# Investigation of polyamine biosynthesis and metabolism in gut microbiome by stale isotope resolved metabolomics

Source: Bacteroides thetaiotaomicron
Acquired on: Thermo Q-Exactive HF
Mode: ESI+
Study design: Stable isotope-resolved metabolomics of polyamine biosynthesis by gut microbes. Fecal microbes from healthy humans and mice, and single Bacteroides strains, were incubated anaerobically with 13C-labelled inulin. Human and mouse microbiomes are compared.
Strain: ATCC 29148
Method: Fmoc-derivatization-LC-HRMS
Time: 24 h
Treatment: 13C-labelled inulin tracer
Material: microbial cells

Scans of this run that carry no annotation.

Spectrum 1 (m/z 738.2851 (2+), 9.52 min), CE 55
strong (>30%): 178.0779 179.0857 194.0490
medium (5-30%): 180.0891 192.0333 210.0439 212.0595 238.0387 360.1270
weak (<5%): 195.0524 235.0756 256.0495

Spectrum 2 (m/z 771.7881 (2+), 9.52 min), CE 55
strong (>30%): 121.0651 178.0779 179.0858
medium (5-30%): 180.0891 192.0334 215.0493 216.0334 218.0490 233.0600 234.0439 243.0445 259.0392 261.0548 262.0388 279.0654 287.0342 305.0447
weak (<5%): 174.0228 206.0491 217.0652 280.0493

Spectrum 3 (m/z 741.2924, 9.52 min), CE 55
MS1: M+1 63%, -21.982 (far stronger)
strong (>30%): 178.0779 179.0862
medium (5-30%): 121.0651 180.0892 192.0331 194.0488 196.0264 198.0419 212.0594 216.0528 304.8713
weak (<5%): 70.0659 84.0815 181.0923 195.0527 213.0633

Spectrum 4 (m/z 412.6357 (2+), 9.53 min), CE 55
strong (>30%): 178.0779 179.0858
medium (5-30%): 121.0651 174.0230 180.0891 192.0333 202.2514 215.0494 216.0332 217.0651 261.0549
weak (<5%): 133.0764 206.0489 233.0601 234.0437 235.0757 243.0447 279.0657 284.0712

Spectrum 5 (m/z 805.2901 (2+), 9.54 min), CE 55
strong (>30%): 178.0778 179.0857
medium (5-30%): 121.0651 146.0602 180.0891 188.0708 215.0493 216.0334 218.0490 233.0599 234.0439 259.0391 261.0548 262.0389 280.0494 287.0340 305.0446
weak (<5%): 192.0332 206.0490 243.0444 279.0654

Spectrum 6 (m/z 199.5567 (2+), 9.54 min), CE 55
strong (>30%): 178.0779 179.0860 192.0333 210.0439
medium (5-30%): 56.9656 180.0891 181.0173 183.0331 193.0369 194.0489 233.0598
weak (<5%): 163.0069 211.0476 212.0596 304.8745

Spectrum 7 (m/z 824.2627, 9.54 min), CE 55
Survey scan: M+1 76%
strong (>30%): 215.0492 216.0333 234.0438 262.0388
medium (5-30%): 178.0777 179.0858 200.0385 204.0332 206.0489 218.0490 233.0599 243.0440 244.0281 257.0596 259.0391 261.0549 273.0428 280.0495 285.0554 287.0341 305.0444
weak (<5%): 217.0372 220.0285 236.0598 241.0286 241.0530 241.0660 256.0757

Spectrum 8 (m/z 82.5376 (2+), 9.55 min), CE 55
strong (>30%): 56.9656 71.0298
medium (5-30%): 55.0551 58.5054 67.5106 76.5157 79.0185 82.5377 100.0248
weak (<5%): 51.5826 51.8553 54.3769 56.0503 68.5427 68.7829 68.9925 71.3651 71.3904 71.4911 71.5302 74.3654 76.5180 77.4768 88.6386 116.5596 127.6902

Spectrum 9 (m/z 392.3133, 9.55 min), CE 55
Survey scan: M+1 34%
strong (>30%): 178.0780 179.0860 205.0763
medium (5-30%): 149.0234 165.0702 180.0892 233.0711 251.0817 304.8674
weak (<5%): 150.0271

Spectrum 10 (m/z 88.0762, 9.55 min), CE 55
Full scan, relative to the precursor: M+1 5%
strong (>30%): 88.0763
weak (<5%): 60.9312 60.9800 61.0078 61.0786 70.0659

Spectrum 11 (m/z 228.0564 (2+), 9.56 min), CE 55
strong (>30%): 178.0779 179.0859
medium (5-30%): 107.0496 121.0651 165.0000 165.0702 180.0892 180.9948 194.9741 196.9899 202.1528
weak (<5%): 95.0498 108.0575 150.9843 162.9841 178.9789 210.0212

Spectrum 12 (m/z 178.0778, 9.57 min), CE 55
strong (>30%): 178.0776
weak (<5%): 152.0620 176.0624

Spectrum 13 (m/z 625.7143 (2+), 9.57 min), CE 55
strong (>30%): 178.0779 179.0858
medium (5-30%): 121.0651 146.0602 180.0890 215.0493 216.0334 218.0490 233.0600 234.0439 259.0393 261.0550 262.0388 287.0342
weak (<5%): 102.0918 188.0708 192.0332 217.0653 243.0444 280.0494 305.0450 309.2787

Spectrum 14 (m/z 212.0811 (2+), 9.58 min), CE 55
strong (>30%): 107.0496 178.0780 179.0858
medium (5-30%): 70.0659 91.0548 121.0651 167.0555 180.0891 181.0347 185.0659 196.0819
weak (<5%): 84.9603 86.0971 98.0605 165.0699 219.0978

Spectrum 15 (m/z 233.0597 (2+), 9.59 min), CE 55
strong (>30%): 130.0654 178.0779 179.0859
medium (5-30%): 56.9656 107.0496 159.0918 180.0890 192.0332 215.0491 222.0439 241.0536 243.0441 261.0548 273.0434
weak (<5%): 91.0548 132.0809 203.6323 204.0333 206.0488 216.0331 255.0337 271.0641 284.0710

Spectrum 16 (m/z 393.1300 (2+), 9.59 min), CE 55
strong (>30%): 178.0779 179.0859
medium (5-30%): 56.9656 165.0699 178.0541 180.0892 202.7659 222.0440 240.0545 304.8745
weak (<5%): 121.0652 176.0387 196.0649 205.0762

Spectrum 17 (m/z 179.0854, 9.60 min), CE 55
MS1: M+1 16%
strong (>30%): 179.0858
weak (<5%): 177.0700

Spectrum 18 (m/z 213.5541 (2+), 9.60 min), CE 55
strong (>30%): 178.0779 179.0861 222.0439
medium (5-30%): 56.9656 84.9605 91.0548 107.0496 180.0892 202.1752 204.0333 223.0472 240.0544 245.0599 304.8754
weak (<5%): 202.1870

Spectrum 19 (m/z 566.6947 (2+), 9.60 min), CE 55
strong (>30%): 178.0778 179.0858
medium (5-30%): 165.0701 180.0890 210.0214 236.0005 358.0893
weak (<5%): 194.9742 239.0154 341.0622

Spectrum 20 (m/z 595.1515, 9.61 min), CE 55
strong (>30%): 178.0779 179.0859
medium (5-30%): 107.0496 165.0700 178.9792 180.0893 194.9741 208.0060 210.0217 236.0003 239.0162 304.8708
weak (<5%): 84.0816 121.0651 162.9843 180.9947 192.9947 196.9895 212.9848 268.9895 341.0629

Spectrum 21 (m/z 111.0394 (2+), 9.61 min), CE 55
strong (>30%): 52.7770 56.8051 56.8129 58.9063 61.1197 63.4344 63.6531 68.6814 68.7095 69.0707 70.9425 72.2061 75.3816 78.9952 81.1445 81.1843 88.9529 96.5312 132.5162 158.8072 183.1232 189.8075 195.5931 211.9453

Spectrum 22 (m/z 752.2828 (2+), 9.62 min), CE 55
strong (>30%): 121.0651 178.0778 179.0857
medium (5-30%): 177.0224 180.0890 195.0331 220.0282 222.0439 241.0535 253.0535 266.0337 273.0434
weak (<5%): 122.0684 176.0385 178.0542 194.0490 240.0544 248.0232 255.0331 259.0642 271.0643 291.0539

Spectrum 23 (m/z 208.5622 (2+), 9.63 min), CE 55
strong (>30%): 153.0699 178.0779 179.0861 181.0649 192.0333
medium (5-30%): 65.8820 65.9671 68.5954 68.6190 71.1818 71.4627 72.1659 74.4589 74.4664 75.9368 77.6794 81.0441 107.0496 112.4877 164.9999 165.0701 180.0889 206.2505 206.2606 304.8734 352.7460 389.8772
weak (<5%): 65.8613

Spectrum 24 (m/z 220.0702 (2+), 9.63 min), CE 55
strong (>30%): 178.0779 179.0859 192.0334
medium (5-30%): 180.0891 183.0332 193.0370 194.0491 210.0440 212.0596
weak (<5%): 201.0436 233.0600

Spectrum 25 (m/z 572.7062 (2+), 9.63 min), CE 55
strong (>30%): 178.0779 179.0858
medium (5-30%): 121.0651 138.0526 177.0225 180.0891 195.0331 220.0284 222.0440 241.0535 253.1524 266.0336 273.0436 362.1360
weak (<5%): 176.0386 178.0541 194.0494 203.2390 240.0543 253.0538 255.0325 259.0641 263.0679 271.0641 360.1219 475.2213

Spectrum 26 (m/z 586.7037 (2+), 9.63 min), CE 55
strong (>30%): 178.0779 179.0858
medium (5-30%): 121.0651 177.0225 180.0891 195.0330 220.0283 222.0438 241.0535 266.0337 273.0435
weak (<5%): 93.0704 120.0811 176.0385 248.0233 253.0539 255.0331 259.0645 271.0642 291.0539

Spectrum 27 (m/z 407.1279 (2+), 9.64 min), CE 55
strong (>30%): 178.0779 179.0859
medium (5-30%): 56.9656 177.0225 180.0891 220.0283 222.0439 241.0535 273.0434
weak (<5%): 176.0386 178.0544 195.0333 253.0536 255.0331 259.0647 266.0338 271.0641

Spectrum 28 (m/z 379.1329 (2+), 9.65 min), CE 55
strong (>30%): 178.0779 179.0860 194.0491 212.0596
medium (5-30%): 180.0891 192.0334 210.0441 235.0759 238.0388 304.8658
weak (<5%): 195.0526

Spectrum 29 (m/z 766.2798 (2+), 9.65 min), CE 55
strong (>30%): 121.0651 178.0778 179.0858
medium (5-30%): 177.0224 180.0891 195.0331 220.0282 222.0440 241.0535 248.0232 253.0536 259.0643 266.0337 271.0643 273.0435
weak (<5%): 120.0811 122.0684 176.0385 223.0279 240.0544 255.0331 291.0540 426.1016

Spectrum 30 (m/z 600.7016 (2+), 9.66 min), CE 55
strong (>30%): 178.0779 179.0858
medium (5-30%): 120.0811 177.0225 180.0891 195.0331 220.0282 222.0439 241.0535 248.0233 253.0537 255.0330 266.0337 271.0642 273.0435
weak (<5%): 103.0547 176.0385 223.0279 259.0643 291.0541

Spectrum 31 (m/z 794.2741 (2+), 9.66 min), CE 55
strong (>30%): 120.0811 178.0779 179.0857
medium (5-30%): 176.0385 177.0225 180.0891 195.0332 220.0283 222.0440 241.0535 248.0233 253.0538 255.0330 266.0338 271.0643 273.0435 426.1014
weak (<5%): 202.0177 223.0281 259.0644 291.0541

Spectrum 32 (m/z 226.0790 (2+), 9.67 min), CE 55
strong (>30%): 56.9657 178.0780 179.0861 206.0665 222.0441
medium (5-30%): 69.0706 84.9603 91.0547 93.0704 94.0738 95.0861 109.1017 125.0710 130.0654 134.0966 166.0583 180.0894 181.0647 204.0334 207.0683 207.0917 209.1287 240.0546 245.0601
weak (<5%): 79.0549 121.0652 188.0557 229.0826

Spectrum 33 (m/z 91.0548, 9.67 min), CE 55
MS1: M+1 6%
strong (>30%): 91.0548
medium (5-30%): 62.0244 65.0394
weak (<5%): 50.0510 52.0191 53.9291 58.9218 72.0451 75.9131

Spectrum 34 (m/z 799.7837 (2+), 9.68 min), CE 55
strong (>30%): 178.0779 179.0859 208.0551
medium (5-30%): 120.0811 121.0652 146.0602 165.0701 180.0891 188.0708 209.0585 241.0534 273.0435
weak (<5%): 177.0225 180.0602 195.0329 215.0495 216.0337 220.0284 226.0656 231.0710 234.0444 239.0153 262.0390 266.0336 268.9898 269.0259

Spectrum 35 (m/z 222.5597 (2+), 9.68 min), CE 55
strong (>30%): 56.9657 58.0660 91.0549 119.0495 121.0650 135.0442 143.9938 163.0391 165.0702 167.0004 178.0779 179.0863 225.0431
medium (5-30%): 59.0738 72.9380 92.0582 93.0705 107.0495 118.0418 149.0234 161.9696 178.1227 179.0001 180.0894 185.0111 196.0266 200.0173 227.0223

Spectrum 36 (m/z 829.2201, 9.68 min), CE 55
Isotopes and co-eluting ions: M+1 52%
strong (>30%): 165.0700 179.0857 239.0154
medium (5-30%): 166.0789 178.0778 180.0890 181.0649 217.9901 223.0205 255.0104 264.0108 268.9898 269.0258 271.0052 287.0002 292.0418 325.0674
weak (<5%): 165.9714 183.9819 252.9945 280.0424 292.0052 313.0674

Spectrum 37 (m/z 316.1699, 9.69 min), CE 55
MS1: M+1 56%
strong (>30%): 121.0651 165.0701 179.0857
medium (5-30%): 93.0705 103.0547 133.0650 134.0729 178.0779 180.0890 191.0857 205.1013 288.0844
weak (<5%): 91.0548 190.0780 203.0855 304.8710

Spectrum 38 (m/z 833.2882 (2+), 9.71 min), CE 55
strong (>30%): 178.0779 179.0858
medium (5-30%): 118.0655 120.0811 146.0602 159.0919 177.0226 180.0891 188.0708 215.0493 216.0335 220.0285 234.0440 241.0534 259.0392 261.0551 262.0389 273.0433 287.0341 305.0446
weak (<5%): 144.0809 179.0041 218.0490 233.0597 243.0115 253.0537 266.0342 280.0496

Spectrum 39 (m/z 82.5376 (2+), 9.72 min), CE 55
strong (>30%): 56.9656
medium (5-30%): 55.0551 63.5185 67.5106 71.0300 71.5661 71.5755 72.0286 74.5603 76.5158 77.8855 80.0350 82.5378 87.6293 100.0248 100.9928 116.9016 134.7140
weak (<5%): 53.9664 64.1392 65.9894 66.0634 68.7000 72.3137 74.6108 74.8398 77.7363 120.0955

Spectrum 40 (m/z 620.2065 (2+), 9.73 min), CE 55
strong (>30%): 178.0778 179.0857
medium (5-30%): 120.0811 146.0602 177.0225 180.0890 188.0707 215.0493 216.0335 220.0285 234.0440 241.0536 253.0538 266.0338 273.0435
weak (<5%): 118.0654 144.0809 159.0919 195.0331 222.0440 248.0234 255.0328 261.0550 262.0389 271.0641 287.0343

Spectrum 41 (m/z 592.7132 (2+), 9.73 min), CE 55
strong (>30%): 120.0811 178.0779 179.0858
medium (5-30%): 177.0225 180.0891 195.0333 220.0284 222.0440 241.0536 242.0569 242.0874 255.0868 273.0438 274.0468 280.0818
weak (<5%): 165.0701 178.0258 206.0666 224.0773 253.0535 255.0332 266.0337 271.0642

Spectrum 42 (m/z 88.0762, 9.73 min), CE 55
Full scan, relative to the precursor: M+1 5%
strong (>30%): 88.0763
weak (<5%): 70.0659

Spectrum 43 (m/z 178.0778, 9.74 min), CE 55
strong (>30%): 178.0777
weak (<5%): 152.0623 176.0623

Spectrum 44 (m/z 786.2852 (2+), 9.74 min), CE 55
strong (>30%): 120.0811 178.0779 179.0858
medium (5-30%): 165.0701 180.0890 224.0768 242.0875 255.0868 280.0821
weak (<5%): 206.0664 281.0845

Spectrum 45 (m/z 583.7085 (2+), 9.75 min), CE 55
strong (>30%): 178.0779 179.0858
medium (5-30%): 120.0811 130.0655 177.0225 180.0892 241.0538 253.0538 271.0644 273.0436
weak (<5%): 116.0710 189.0435 195.0335 202.7217 220.0284 222.0441 255.0332 266.0335

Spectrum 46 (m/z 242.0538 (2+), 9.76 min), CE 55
strong (>30%): 178.0780 179.0861
medium (5-30%): 91.0549 165.0001 167.0001 180.0891 180.9950 192.0110 192.9950
weak (<5%): 56.9656 69.0706 72.9379 107.0498 120.0812 149.0051 165.0701 166.9792 176.0162 178.9791 220.0056

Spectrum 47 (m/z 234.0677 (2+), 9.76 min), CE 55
strong (>30%): 178.0779 179.0859 222.0440
medium (5-30%): 56.9656 180.0891 204.0334 223.0475 240.0544 245.0600
weak (<5%): 165.0700 186.0230 227.0494

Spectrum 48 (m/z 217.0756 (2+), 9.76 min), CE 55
strong (>30%): 56.9657 178.0780 179.0860
medium (5-30%): 138.9949 160.0649 180.0891 188.0598
weak (<5%): 91.0548 158.0492 170.0492 203.6160 304.8727

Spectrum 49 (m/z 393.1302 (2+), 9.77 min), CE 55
strong (>30%): 178.0780 179.0860
medium (5-30%): 56.9657 121.0653 176.0387 178.0544 180.0894 222.0442 240.0545 241.0538 273.0438
weak (<5%): 70.0659 183.0330 189.0439 196.0650 204.0337

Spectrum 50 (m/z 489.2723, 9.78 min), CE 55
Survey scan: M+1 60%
strong (>30%): 178.0780 179.0860 250.1782
medium (5-30%): 138.0345 165.0703 180.0891 259.0182
weak (<5%): 57.0708 65.9184 65.9230 68.9808 120.0811 129.1033 163.9915 221.0870 239.0835 239.0971 246.1791 249.0822 251.1820 291.8848 389.7495 439.9965

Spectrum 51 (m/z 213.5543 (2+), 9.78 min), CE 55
strong (>30%): 178.0780 179.0861 222.0441
medium (5-30%): 56.9657 180.0892 204.0335 223.0481 240.0545 245.0604
weak (<5%): 186.0232 203.3631 227.0494 304.8708
